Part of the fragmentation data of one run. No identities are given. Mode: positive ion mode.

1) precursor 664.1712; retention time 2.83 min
159.0522 17%
177.0337 27%
183.0385 14%
204.0425 17%
209.9367 17%
229.1084 17%
237.0686 19%
254.0680 14%
254.8797 14%
261.1282 16%
261.1700 28%
264.7642 18%
288.0551 18%
293.0982 26%
306.0814 14%
317.1019 14%
362.0873 14%
419.0927 13%
432.9644 14%
437.1511 100%
438.1554 26%
440.8547 16%
446.9695 16%
471.9057 22%
487.4565 17%
491.1746 19%
492.1638 14%
498.7033 16%
511.1834 18%
535.8928 17%
536.7812 14%
566.1917 51%
567.1929 37%
569.1908 14%
632.2629 23%
642.3243 14%

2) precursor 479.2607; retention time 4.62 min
145.0186 12%
147.0485 11%
157.0677 14%
158.9994 11%
160.0438 13%
162.0164 9%
175.0354 13%
179.0078 10%
182.8957 10%
195.1154 11%
198.8735 11%
207.0203 11%
211.0583 10%
224.1467 12%
239.0373 9%
242.0525 10%
245.0835 9%
249.1081 10%
251.0886 9%
251.1239 100%
251.1705 10%
253.1275 10%
254.1976 11%
267.0784 15%
284.2148 11%
297.9767 17%
326.8681 11%
331.1552 9%
337.2380 10%
346.2117 10%
346.9963 10%
349.0544 10%
361.9697 12%
402.0713 12%
416.2161 10%
462.2306 9%

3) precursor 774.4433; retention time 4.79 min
171.0972 7%
231.1799 10%
262.1118 8%
319.2438 7%
337.2538 10%
338.2551 10%
356.1652 8%
368.1796 7%
391.2162 7%
392.2549 7%
400.3234 10%
408.2050 7%
424.1904 7%
444.9163 9%
462.2668 71%
463.2652 30%
464.2677 9%
466.1837 8%
480.2753 100%
481.2781 22%
481.3397 8%
482.2725 13%
483.2695 8%
498.2889 61%
498.3433 18%
498.3743 7%
499.2884 48%
500.2977 11%
516.2984 44%
517.2919 29%
518.2859 11%
538.2765 13%
554.1622 8%
563.2680 7%
655.1279 7%
759.3364 7%

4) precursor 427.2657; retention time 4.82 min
107.0553 66%
110.0959 33%
111.0428 41%
114.0691 55%
118.9783 35%
119.0824 50%
122.1079 41%
134.0343 43%
140.0729 51%
185.1447 37%
196.1136 43%
208.1288 33%
209.1308 43%
225.1061 39%
226.0466 43%
228.0924 34%
235.9862 50%
237.7882 45%
239.1850 41%
244.0950 53%
248.0833 43%
253.1940 33%
258.2227 43%
260.2087 35%
299.2100 60%
318.2785 53%
323.1306 45%
324.2178 33%
327.0695 50%
339.2090 57%
345.1585 42%
358.1752 43%
394.3483 38%
411.3035 36%
412.3564 40%
427.2639 100%

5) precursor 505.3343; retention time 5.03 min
83.0868 17%
105.0696 14%
112.9974 10%
140.0707 13%
141.0723 15%
207.0263 13%
207.1006 14%
245.1397 10%
247.1669 9%
262.0573 10%
277.1450 12%
284.9427 12%
285.0568 10%
285.1005 12%
287.1010 10%
289.1052 12%
299.0073 12%
300.1048 13%
309.2508 11%
312.9884 17%
325.0202 14%
342.1113 14%
344.8892 10%
348.2345 11%
353.2267 11%
364.9791 10%
374.1926 12%
375.1853 11%
377.1516 12%
379.2198 11%
386.3485 11%
415.0250 10%
425.3010 12%
451.0763 9%
502.2073 12%
505.3342 100%

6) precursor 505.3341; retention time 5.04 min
100.0494 11%
125.0494 10%
133.0629 8%
140.0670 11%
145.0549 7%
161.0895 10%
162.1332 9%
170.9468 9%
193.1218 8%
201.0835 8%
238.1198 9%
245.1276 7%
259.2144 7%
287.1183 7%
291.1575 9%
296.9557 8%
307.1539 8%
313.1788 8%
343.1826 8%
347.1230 8%
358.1082 10%
363.2159 8%
364.9151 9%
378.2454 10%
384.4486 10%
385.2402 10%
405.1553 8%
409.1865 12%
410.2930 8%
420.9632 8%
421.0897 11%
431.9976 8%
449.1496 9%
450.2920 8%
492.8791 8%
505.3352 100%

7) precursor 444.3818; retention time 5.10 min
95.0863 19%
133.1042 17%
135.0052 15%
147.1206 15%
148.1213 16%
151.0702 15%
159.1276 19%
165.1261 14%
173.1370 15%
183.1248 16%
185.0126 15%
186.1174 17%
186.9917 14%
187.0270 15%
201.1709 23%
209.1255 20%
210.1300 17%
232.1638 19%
260.2204 18%
263.1369 16%
265.1496 13%
278.9984 13%
283.0037 17%
296.9661 16%
308.0779 15%
319.1877 15%
327.1206 17%
380.0686 16%
381.2826 17%
386.3296 18%
386.3648 15%
401.1322 13%
424.3471 14%
426.3708 18%
428.3778 21%
444.3816 100%

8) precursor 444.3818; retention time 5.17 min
77.0370 26%
88.0792 21%
94.0750 26%
95.0822 16%
107.0843 18%
127.0535 21%
136.9239 23%
173.1411 24%
175.0936 15%
184.0755 16%
185.1288 29%
189.1261 23%
195.0659 17%
199.1404 22%
201.0102 16%
222.2267 18%
224.2632 25%
227.1421 18%
238.0554 22%
247.0610 19%
247.2328 16%
248.2309 16%
254.1570 17%
260.2010 16%
262.2154 17%
263.1207 17%
290.8997 20%
321.1795 16%
336.7684 18%
387.8469 17%
426.3557 22%
427.9786 16%
428.3899 19%
429.2296 20%
442.3687 39%
444.3828 100%

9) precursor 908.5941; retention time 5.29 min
104.1061 12%
126.0493 9%
192.1422 8%
216.0404 17%
230.1990 12%
238.9916 10%
244.1015 11%
263.0979 8%
304.1406 12%
336.1993 8%
337.2572 8%
346.1416 9%
429.1800 8%
431.2754 11%
432.2854 13%
464.2868 100%
464.3396 11%
465.2876 66%
466.2827 32%
466.3218 10%
467.2793 9%
482.2436 9%
482.2907 85%
482.3510 10%
483.3037 12%
484.2878 9%
497.3250 10%
498.2996 10%
500.3011 96%
501.3031 31%
581.1522 9%
601.3557 8%
652.4045 9%
659.3536 8%
670.8831 9%
705.3850 9%

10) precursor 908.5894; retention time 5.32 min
86.0962 14%
132.0990 11%
213.0848 20%
341.1669 12%
355.7116 12%
391.3383 11%
397.1878 14%
418.3644 23%
431.2781 27%
445.2017 15%
460.7363 13%
464.2802 100%
465.2059 12%
465.2882 21%
482.2897 27%
500.2997 30%
500.9829 13%
501.2985 18%
503.1967 12%
504.0443 12%
517.2866 15%
519.1954 13%
523.2353 13%
556.7720 19%
558.3116 12%
575.7397 15%
586.2761 14%
603.7070 13%
605.0705 17%
681.0276 15%
692.2905 14%
742.7381 15%
777.3157 12%
779.6229 15%
871.5267 12%
872.6010 12%

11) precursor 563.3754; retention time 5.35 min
92.0575 11%
97.0224 8%
144.0890 11%
159.1097 8%
163.1113 12%
175.0407 10%
185.0906 11%
224.1527 10%
233.1092 10%
241.9845 11%
255.0033 11%
267.2116 11%
268.0278 13%
281.1868 9%
287.1311 11%
287.2052 12%
301.0868 10%
303.0803 8%
303.1183 9%
321.0471 9%
322.9054 10%
351.0331 9%
364.1135 13%
373.2762 13%
387.2396 8%
391.0000 12%
392.1801 10%
417.1007 9%
447.2927 9%
475.2318 8%
493.2487 10%
494.3221 10%
495.2153 14%
509.2252 14%
546.1387 8%
563.3771 100%

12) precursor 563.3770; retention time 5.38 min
107.0822 7%
129.0983 7%
131.0048 9%
184.0620 6%
186.0798 11%
194.9354 9%
211.0616 7%
247.0515 8%
265.0588 9%
286.1456 9%
288.1194 6%
307.1259 7%
317.1420 8%
332.0463 9%
344.9375 6%
349.1703 6%
355.0750 7%
357.1866 6%
365.9751 8%
367.1702 6%
386.1340 7%
392.9212 7%
394.0253 7%
395.0677 6%
403.9077 6%
404.2913 6%
406.3283 6%
412.6759 11%
464.2338 7%
465.2322 8%
466.9016 7%
468.1438 7%
477.2542 6%
503.0903 9%
545.3770 6%
563.3746 100%

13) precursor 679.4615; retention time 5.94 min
99.9878 15%
143.1174 9%
157.1353 11%
164.9268 8%
211.1368 9%
211.9087 10%
227.0193 10%
233.1765 9%
234.8855 8%
243.1615 9%
286.9903 9%
287.1519 8%
295.1532 8%
297.0482 8%
316.9825 11%
332.1225 9%
344.1001 9%
350.9854 10%
355.1950 9%
358.1946 8%
368.9245 10%
408.0171 11%
414.8636 11%
420.1153 9%
421.1834 8%
438.9503 9%
451.2078 9%
465.0566 9%
502.2882 10%
549.2375 8%
601.2684 8%
617.1636 9%
628.6699 10%
660.4774 10%
674.4977 9%
679.4600 100%

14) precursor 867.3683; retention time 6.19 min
104.1038 3%
184.0695 7%
282.1405 3%
323.8773 2%
345.1705 3%
357.1070 2%
359.2627 3%
360.2845 3%
402.2383 3%
428.4749 2%
431.7318 3%
437.1915 6%
438.2125 3%
445.2890 3%
451.2275 3%
452.1769 4%
453.0576 3%
453.1653 100%
453.9550 4%
454.1659 29%
455.1676 12%
455.2408 4%
456.1652 4%
456.2535 2%
457.2541 4%
480.2015 4%
481.2388 3%
501.2668 2%
504.0969 3%
508.0097 3%
527.2571 3%
566.9155 3%
668.7463 4%
672.9269 3%
719.3311 3%
772.8151 3%

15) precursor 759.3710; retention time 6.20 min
104.1099 4%
115.1222 3%
119.0888 3%
123.1137 3%
147.0796 5%
169.0180 4%
184.0748 7%
240.2310 3%
251.0726 3%
257.0928 4%
276.1129 3%
313.8570 4%
329.0276 4%
335.2151 3%
341.1590 3%
342.1878 5%
348.1859 3%
372.1758 4%
383.2400 3%
389.2273 4%
390.2295 3%
437.1923 100%
437.2905 4%
438.1937 29%
438.3165 3%
439.2018 14%
440.2071 4%
450.1133 3%
451.0500 3%
453.1634 3%
497.2915 4%
499.7015 3%
537.0472 3%
564.6128 3%
573.6610 3%
666.2606 4%

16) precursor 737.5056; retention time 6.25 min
104.1082 9%
112.9996 9%
121.0298 8%
129.0554 8%
184.0760 19%
185.0774 9%
205.8897 7%
263.0948 7%
322.1920 9%
323.1346 7%
325.1962 7%
335.2197 7%
338.9789 9%
361.1351 12%
374.2776 8%
387.1503 7%
389.2290 8%
391.2602 8%
398.2031 9%
409.2386 7%
415.2352 9%
425.2359 7%
426.2325 8%
437.1885 14%
438.1917 8%
488.2208 7%
491.0007 7%
522.9996 7%
529.3055 9%
586.9460 7%
595.0646 7%
616.1083 7%
679.6078 9%
700.2892 8%
735.4304 7%
737.5009 100%

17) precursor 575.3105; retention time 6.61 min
89.0557 2%
98.9854 3%
104.1064 10%
105.1144 2%
110.1042 2%
117.0693 3%
137.1298 2%
145.1001 3%
155.0093 10%
163.1469 2%
184.0731 10%
219.0394 2%
239.2360 6%
261.0396 3%
304.1506 3%
313.2733 100%
314.2778 19%
314.3177 2%
315.2777 5%
317.0685 5%
335.0751 5%
335.1172 2%
387.2795 3%
393.2418 8%
394.2442 2%
436.3209 2%
526.3175 3%
537.2794 4%
538.2938 3%
538.7307 2%
555.2993 6%
556.2897 2%
556.4294 2%
568.3348 2%
573.0096 3%
575.3094 4%

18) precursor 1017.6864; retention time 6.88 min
104.1019 33%
146.9748 12%
182.0447 9%
184.0737 100%
227.1208 10%
299.6813 10%
379.9439 9%
427.1888 13%
439.1866 12%
458.1075 12%
459.6958 11%
485.2605 10%
486.2632 10%
487.2632 11%
496.3383 47%
497.3447 19%
505.3617 11%
518.3179 20%
519.2371 9%
522.3502 33%
523.3603 27%
523.4127 11%
544.3333 21%
545.3400 15%
546.3382 12%
560.3378 11%
671.3151 12%
691.3847 11%
696.3591 9%
697.3824 9%
774.4476 15%
882.4627 14%
911.0485 10%
925.5537 12%
978.4550 12%
1017.6918 27%

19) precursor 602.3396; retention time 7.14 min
104.1101 11%
109.1034 12%
123.0456 11%
124.9159 8%
155.0148 11%
184.0712 34%
185.0801 18%
193.1880 8%
217.1141 9%
239.1269 9%
242.2841 8%
244.8443 9%
267.2608 8%
284.1147 11%
297.2262 8%
301.1217 8%
309.2056 8%
310.1396 9%
314.8800 11%
337.0966 8%
339.2922 8%
341.3053 100%
342.3082 25%
389.2259 8%
397.2993 8%
397.3387 8%
417.1216 8%
419.2775 15%
425.3134 8%
461.3016 8%
463.2972 8%
478.3340 9%
479.2972 9%
543.2668 17%
544.3287 9%
552.2321 8%

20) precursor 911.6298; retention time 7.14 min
89.0032 18%
104.0554 16%
112.0759 16%
147.0318 14%
179.0267 22%
182.0609 19%
184.0746 100%
262.2088 15%
313.2736 14%
317.2124 15%
323.1989 14%
358.2057 14%
365.2072 18%
375.2203 14%
381.3094 16%
395.2375 16%
397.2912 19%
397.3189 19%
465.0863 15%
517.2961 16%
533.3330 16%
570.3479 15%
571.3700 25%
599.2906 19%
627.3494 14%
632.3532 15%
644.3516 16%
648.4351 18%
651.4214 16%
697.2807 19%
704.4087 15%
715.4146 14%
829.2663 14%
851.3992 15%
909.5213 18%
911.6294 50%

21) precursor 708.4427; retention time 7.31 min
97.0304 8%
184.0727 100%
185.0746 11%
203.0557 8%
223.0562 5%
242.2912 5%
307.2583 7%
342.2009 6%
343.1234 6%
349.2333 11%
354.1392 7%
357.2057 6%
359.1918 5%
365.1389 6%
365.2133 7%
373.2207 6%
381.2629 5%
384.2458 5%
385.2306 6%
386.2473 5%
393.2638 6%
395.2296 7%
411.2055 5%
453.3242 10%
479.3278 5%
487.2023 5%
566.3824 8%
567.3405 5%
568.3765 6%
570.3680 5%
644.4399 6%
645.4319 5%
657.7927 5%
658.4134 35%
659.4074 13%
705.4297 8%

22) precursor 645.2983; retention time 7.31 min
85.1030 12%
111.0639 9%
120.0520 10%
135.0791 10%
149.0102 9%
155.0095 11%
169.0934 9%
184.0736 74%
192.0569 9%
207.9943 9%
254.1854 9%
267.2218 9%
270.0531 9%
286.9894 42%
293.1586 9%
313.2741 9%
317.2084 32%
339.2827 9%
341.2959 12%
349.2347 100%
350.2353 30%
366.1691 11%
373.2261 10%
392.2516 11%
393.1379 9%
403.2767 9%
461.3193 9%
465.2298 48%
468.2484 9%
483.2396 10%
552.8069 9%
581.2051 9%
583.3190 9%
586.3076 12%
622.1177 9%
645.2950 32%

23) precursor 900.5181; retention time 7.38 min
88.0381 14%
104.1101 15%
184.0740 100%
186.0782 23%
197.1060 11%
283.9471 12%
339.2825 22%
341.3065 24%
363.2533 13%
437.2020 11%
439.3230 11%
478.3358 25%
482.3231 20%
493.3817 12%
505.3145 18%
519.1920 12%
519.3370 12%
527.2858 17%
546.3849 12%
591.3798 12%
607.3845 17%
618.3796 11%
628.2955 14%
637.4017 11%
644.3513 11%
659.4299 13%
661.0491 11%
705.4481 12%
724.4494 11%
866.5091 15%
880.5172 16%
881.8626 17%
884.5259 13%
886.5322 12%
897.3013 13%
900.5135 24%

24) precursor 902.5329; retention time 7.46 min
87.1006 8%
104.1075 21%
119.9997 10%
125.0026 8%
148.8913 8%
155.0070 8%
176.7969 10%
184.0722 100%
185.0767 31%
186.0820 10%
295.1154 9%
329.1295 8%
332.0136 7%
340.2316 7%
341.2994 11%
357.2019 8%
434.7658 8%
445.0218 8%
479.3233 8%
487.2784 9%
497.3549 8%
502.9564 7%
510.8107 9%
524.3770 8%
535.3272 8%
546.3541 37%
547.3574 18%
569.3713 12%
639.4562 8%
644.3314 7%
660.3340 8%
685.3355 7%
697.3811 7%
737.4500 8%
900.5188 13%
902.5407 15%

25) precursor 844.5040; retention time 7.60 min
85.8895 6%
98.1023 5%
98.9824 6%
131.8272 6%
146.9786 6%
181.7899 6%
184.0132 6%
184.0739 100%
185.0787 24%
185.1042 7%
200.1118 5%
204.1077 5%
219.1160 6%
239.1235 8%
261.1280 7%
282.2779 6%
303.1565 7%
311.1973 6%
313.2767 8%
342.2141 6%
357.2315 5%
365.1764 7%
393.2043 7%
411.9891 8%
489.3671 6%
504.3387 6%
547.0909 6%
547.3523 6%
557.2645 6%
584.0783 6%
625.1996 6%
662.6082 6%
732.4481 7%
826.4954 6%
830.5250 6%
842.5151 7%

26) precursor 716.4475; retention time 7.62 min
80.0938 4%
95.0840 5%
104.1121 5%
109.1033 5%
113.0756 5%
184.0725 100%
184.1033 6%
185.0764 12%
215.0247 5%
219.1043 5%
222.0981 4%
223.1391 5%
227.0999 4%
259.9570 5%
283.0284 5%
317.1732 5%
328.2895 5%
341.2164 5%
342.9133 5%
373.2376 7%
374.2387 5%
389.3198 5%
391.0985 6%
394.2671 5%
397.2326 5%
399.3141 5%
421.2277 6%
455.3250 5%
495.3661 5%
536.4588 5%
537.4722 5%
657.3333 7%
658.3497 5%
658.4313 5%
698.4599 5%
716.4379 14%

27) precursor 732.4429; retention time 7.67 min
123.0565 11%
176.8707 10%
178.0942 8%
183.2105 12%
183.9943 9%
184.0743 100%
185.0781 12%
205.1542 9%
232.0604 8%
239.1021 8%
279.2071 9%
335.2229 10%
337.1802 9%
339.2860 8%
341.3112 8%
347.2261 10%
371.2567 10%
374.8734 8%
391.1850 8%
395.2332 9%
397.2331 13%
405.1586 9%
411.2180 8%
477.3755 10%
480.2024 8%
503.2234 9%
547.3562 9%
630.4396 8%
647.2758 8%
647.3315 9%
661.2480 8%
662.0355 8%
662.3884 10%
666.5184 8%
677.3442 9%
732.4412 18%

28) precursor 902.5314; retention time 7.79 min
86.0981 7%
97.0639 8%
135.0007 9%
140.0710 7%
145.1772 11%
162.8733 9%
164.9347 9%
184.0735 100%
184.1189 14%
185.0754 8%
185.8086 8%
235.0992 9%
246.0874 7%
265.1564 8%
351.1870 8%
416.2176 9%
425.9624 8%
464.3074 9%
517.2520 9%
633.4169 10%
646.4255 8%
666.4126 8%
711.4179 10%
717.6614 8%
723.4617 8%
753.3365 9%
771.1729 8%
784.4727 8%
787.4319 10%
823.5306 8%
847.4150 7%
848.4920 11%
868.4805 8%
882.5103 8%
883.5262 10%
900.5249 14%

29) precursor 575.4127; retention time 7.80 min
113.0588 6%
130.0555 5%
134.0874 8%
155.0665 8%
184.0753 6%
192.1726 8%
197.0699 6%
242.2849 7%
293.1450 7%
315.7378 6%
319.1875 7%
329.0863 7%
339.2937 7%
352.9357 4%
371.1690 9%
421.1996 5%
421.3465 6%
431.8404 5%
439.1164 7%
441.3394 4%
446.0205 6%
469.3101 6%
478.2404 6%
478.3187 9%
491.3443 7%
516.9844 9%
520.1531 6%
530.2480 7%
531.2281 9%
535.0100 6%
539.1793 7%
539.3177 8%
541.9754 6%
559.1722 6%
573.4294 8%
575.4146 100%

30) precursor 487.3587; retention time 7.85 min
63.9574 5%
127.0129 9%
140.0658 9%
142.9388 4%
148.9978 8%
172.0737 4%
173.1261 8%
185.0419 5%
189.1612 7%
194.9240 6%
196.0885 7%
205.0801 5%
228.0323 8%
247.7390 6%
249.2525 6%
256.2651 8%
260.1364 7%
281.0668 5%
283.0699 7%
286.1384 11%
295.1628 8%
297.0853 10%
298.2788 7%
311.0766 7%
335.1173 9%
351.2231 7%
365.1422 7%
371.1608 5%
393.8076 7%
398.2183 4%
412.2393 4%
419.1860 4%
429.2948 5%
431.1419 4%
446.2130 5%
487.3619 100%

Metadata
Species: Mus musculus
Mass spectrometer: maXis
Run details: genotype: specific pathogen free; health: healthy; sex: female; method: extraction ethanol-water (9:1); C18 positive ESI; extract: ethanol-water (9:1)
Dataset: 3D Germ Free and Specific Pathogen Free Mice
